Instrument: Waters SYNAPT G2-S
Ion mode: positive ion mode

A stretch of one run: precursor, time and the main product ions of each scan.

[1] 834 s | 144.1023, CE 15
strong (>30%): 104.0183 144.1018

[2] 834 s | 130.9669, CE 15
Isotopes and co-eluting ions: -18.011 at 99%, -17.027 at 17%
strong (>30%): 110.4052

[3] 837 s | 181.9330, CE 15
strong (>30%): 127.8892 139.0057 166.9206
medium (5-30%): 100.9565

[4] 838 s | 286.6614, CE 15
strong (>30%): 149.9090 209.8734 210.8700
medium (5-30%): 111.8914 113.8869 128.8714 129.8992 132.9060 133.0086 144.8690 145.8774 148.9224 150.0377 166.9375 181.9205 200.9287 208.8787 208.8903 208.9423 212.8765 212.9865 214.8293 215.8878 220.8852 227.8789 227.8898 228.8872 229.8715 229.8761 230.0826 237.9856 247.8815 250.8738 254.9455 265.8049

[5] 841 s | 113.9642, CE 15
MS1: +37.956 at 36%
strong (>30%): 101.8116 103.7557 105.4969 109.1591

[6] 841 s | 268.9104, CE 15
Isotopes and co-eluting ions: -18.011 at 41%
strong (>30%): 148.9270 149.9057 162.8792 167.8791 199.7917 210.8753
medium (5-30%): 132.9040 141.8718 141.9207 148.9219 150.9139 150.9176 167.8721 167.9145 167.9866 175.9075 178.0913 180.9195 181.9177 185.8861 192.9120 197.9717 210.8953 217.8780 221.8304 236.2110 266.0266

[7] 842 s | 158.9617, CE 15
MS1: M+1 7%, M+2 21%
strong (>30%): 114.3982 115.0549 149.4774

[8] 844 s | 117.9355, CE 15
strong (>30%): 101.1397 107.7037 110.4525 111.1651 111.4811 111.6822

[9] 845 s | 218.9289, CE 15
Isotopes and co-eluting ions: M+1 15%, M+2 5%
strong (>30%): 118.9214 122.9501 133.1044 136.8975 136.9314 156.8891 206.1043 206.8264 209.9804
medium (5-30%): 136.9212 142.9295 151.9211 177.9468 185.0966

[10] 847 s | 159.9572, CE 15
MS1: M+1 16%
strong (>30%): 100.9359

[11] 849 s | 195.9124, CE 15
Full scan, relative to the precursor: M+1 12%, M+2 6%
strong (>30%): 101.9415 103.9421 111.8542 113.9650 120.1418 120.9528 124.8986 136.9265 137.1414 138.9626 139.0696 144.8528 147.0735 147.1801 153.8636 156.1331 165.8839 169.8378 171.0141 173.8040 193.7898

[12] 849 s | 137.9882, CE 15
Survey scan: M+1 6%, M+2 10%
strong (>30%): 101.6902 114.9718 120.0564 124.2035

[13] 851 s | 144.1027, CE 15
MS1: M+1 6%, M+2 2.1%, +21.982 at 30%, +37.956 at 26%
strong (>30%): 105.9892

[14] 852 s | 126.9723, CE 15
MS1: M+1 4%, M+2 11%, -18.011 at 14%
strong (>30%): 100.1684 102.7263 103.5319 107.2677 109.9141 116.7408 119.1152
medium (5-30%): 105.4308 110.3510

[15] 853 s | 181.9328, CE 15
strong (>30%): 100.9303 106.0387 123.5362 161.0131

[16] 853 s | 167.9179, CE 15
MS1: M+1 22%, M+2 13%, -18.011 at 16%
strong (>30%): 113.9640

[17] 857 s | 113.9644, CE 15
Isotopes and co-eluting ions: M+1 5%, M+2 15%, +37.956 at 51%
strong (>30%): 104.6982 106.5265 109.9507

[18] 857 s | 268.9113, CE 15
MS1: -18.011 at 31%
strong (>30%): 132.9043 148.9254 155.0797 166.9350 182.9343 198.2487 210.8815 229.8442
medium (5-30%): 113.9632 123.1104 149.9094 167.9203 168.9275 169.9082 184.9421 185.0753 192.8666 195.9689 210.9435 211.0740 220.8843 228.8876 230.8708 242.9276 246.9033

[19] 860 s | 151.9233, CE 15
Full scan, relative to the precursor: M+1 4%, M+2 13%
strong (>30%): 113.9640
medium (5-30%): 104.4475 113.5530 117.7730 125.7304 127.8792 129.3181 144.6237

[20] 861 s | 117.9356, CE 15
strong (>30%): 105.8925

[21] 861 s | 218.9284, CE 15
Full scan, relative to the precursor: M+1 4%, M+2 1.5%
strong (>30%): 100.9618 106.9732 118.9221 124.1112 133.9132 136.9317 161.0574 204.8353 206.0999
medium (5-30%): 127.0868 150.9101 162.9365

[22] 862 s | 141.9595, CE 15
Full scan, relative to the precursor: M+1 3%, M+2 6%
strong (>30%): 102.0146

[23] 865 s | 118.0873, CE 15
strong (>30%): 118.0871

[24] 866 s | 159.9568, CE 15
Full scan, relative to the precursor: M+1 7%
strong (>30%): 116.2348 117.9363 133.0661

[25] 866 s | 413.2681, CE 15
strong (>30%): 171.8557 204.8299 212.0388 215.8234 217.9285 227.8837 245.8384 248.8281 253.8575 266.8110 266.8368 267.8470 283.9292 285.8254 286.8239 308.7911 311.8280 313.0455 313.8127 326.8010 339.8341 362.8243 367.8286 413.2688
medium (5-30%): 188.8614

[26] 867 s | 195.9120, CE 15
strong (>30%): 138.9655 173.8375 182.2349 187.9769
medium (5-30%): 108.0557 116.0115 117.9347 121.0288 122.9517 122.9671 125.0428 136.9305 145.9895 147.8510 177.0429 178.1481

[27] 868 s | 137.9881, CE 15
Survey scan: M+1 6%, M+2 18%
strong (>30%): 100.9585

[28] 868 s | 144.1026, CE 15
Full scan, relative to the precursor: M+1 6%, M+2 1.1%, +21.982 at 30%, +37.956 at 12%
strong (>30%): 144.1030
medium (5-30%): 138.0179

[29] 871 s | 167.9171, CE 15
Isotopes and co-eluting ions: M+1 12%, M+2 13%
strong (>30%): 123.1335 123.9459 132.0531 141.8181 143.0807 152.0062 153.1089 164.8689 165.1296

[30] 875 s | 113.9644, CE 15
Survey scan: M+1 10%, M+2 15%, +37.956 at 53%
strong (>30%): 103.3412 103.9564
